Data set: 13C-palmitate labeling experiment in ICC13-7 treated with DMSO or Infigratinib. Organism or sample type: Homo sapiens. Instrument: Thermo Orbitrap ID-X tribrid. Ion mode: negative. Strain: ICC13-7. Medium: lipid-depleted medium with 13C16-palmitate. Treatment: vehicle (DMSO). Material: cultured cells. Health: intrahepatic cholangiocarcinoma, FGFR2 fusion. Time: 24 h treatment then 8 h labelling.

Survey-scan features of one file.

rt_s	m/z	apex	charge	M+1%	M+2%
1208	100.986	9.4e5	-	-	-
1208	173.104	1.9e5	-	-	-
1208	100.986	2.2e5	-	-	-
1208	144.975	1.8e5	-	-	-
1208	116.928	1.0e5	-	-	-
1210	100.986	1.5e6	-	-	-
1210	166.957	3.6e5	-	-	-
1210	188.939	2.9e5	-	-	-
1210	122.968	2.6e5	-	-	-
1210	78.959	2.5e5	-	-	-
1210	228.932	1.7e5	-	-	-
1210	173.104	1.5e5	-	-	-
1210	89.024	1.3e5	-	-	-
1211	116.929	2.1e5	-	-	-
1211	166.958	1.0e5	-	-	-
1213	94.981	1.6e6	-	-	-
1213	162.960	1.1e6	1	0	2
1213	122.968	7.7e5	-	-	-
1213	144.975	6.8e5	-	-	-
1213	175.043	3.5e5	1	5	1
1213	294.903	2.6e5	-	-	-
1213	116.960	2.0e5	-	-	-
1213	182.931	1.3e5	-	-	-
1213	156.943	1.2e5	-	-	-
1214	122.967	8.7e5	-	-	-
1214	144.975	1.8e5	-	-	-
1216	122.968	1.4e6	1	1	-
1216	76.970	7.2e5	-	-	-
1216	138.942	1.9e5	-	-	-
1216	122.967	1.1e6	1	2	-
1218	334.896	1.6e6	-	-	-
1218	160.949	1.5e5	-	-	-
1219	122.967	1.4e6	1	1	-
1219	175.043	2.5e5	-	-	-
1221	182.931	3.2e5	-	-	-
1221	138.942	2.7e5	-	-	-
1221	105.000	2.3e5	-	-	-
1221	134.973	1.8e5	-	-	-
1221	389.877	1.1e5	-	-	-
1223	165.973	1.3e5	-	-	-
1224	122.967	1.7e6	-	-	-
1224	162.960	7.4e5	-	-	-
1224	138.942	1.3e5	-	-	-
1226	244.906	1.7e6	-	-	-
1226	184.968	8.5e5	-	-	-
1226	116.960	4.9e5	-	-	-
1226	138.941	4.6e5	-	-	-
1226	160.949	4.3e5	1	2	8
1226	156.955	1.2e5	-	-	-
1226	100.002	1.1e5	-	-	-
1228	116.960	6.2e5	-	-	-
1228	138.942	5.1e5	-	-	-
1228	165.973	2.0e5	1	1	-
1228	250.940	1.2e5	-	-	-
1228	156.955	1.1e5	-	-	-
1229	116.960	1.7e5	-	-	-
1231	138.941	5.5e5	-	-	-
1231	175.043	1.7e5	-	-	-
1231	562.798	1.5e5	-	-	-
1231	386.873	1.4e5	-	-	-
1233	375.869	4.3e5	-	-	-
1233	522.806	3.2e5	1	9	12
1233	140.978	2.9e5	-	-	-
1233	372.878	2.5e5	-	-	-
1233	134.973	1.7e5	-	-	-
1233	302.891	1.4e5	-	-	-
1233	456.860	1.4e5	-	-	-
1233	439.855	1.3e5	-	-	-
1233	405.851	1.1e5	-	-	-
1234	100.986	1.3e6	-	-	-
1234	144.975	9.9e5	-	-	-
1234	160.949	9.4e5	1	0	2
1234	138.941	5.5e5	-	-	-
1234	165.973	2.4e5	-	-	-
1235	416.842	1.2e6	1	4	2
1235	288.896	4.1e5	-	-	-
1235	456.834	3.4e5	-	-	-
1235	394.860	2.0e5	-	-	-
1235	260.880	1.5e5	-	-	-
1235	344.882	1.2e5	-	-	-
1235	538.780	9.8e4	-	-	-
1236	162.960	7.4e5	-	-	-
1236	138.941	2.2e5	-	-	-
1238	310.878	1.5e6	1	3	-
1238	350.870	8.9e5	1	5	-
1238	178.934	3.5e5	-	-	-
1238	363.860	3.1e5	1	14	-
1238	500.824	2.6e5	-	-	-
1238	432.816	2.0e5	-	-	-
1238	206.911	1.6e5	-	-	-
1238	156.955	1.0e5	-	-	-
1238	72.970	1.0e5	-	-	-
1238	100.986	1.5e6	1	4	-
1238	144.975	1.2e6	1	1	7
1238	116.960	8.7e5	1	0	6
1238	138.941	6.6e5	-	-	-
1238	100.002	3.2e5	-	-	-
1238	165.973	2.9e5	-	-	-
1240	408.855	5.8e5	1	7	-
1240	326.851	1.9e5	-	-	-
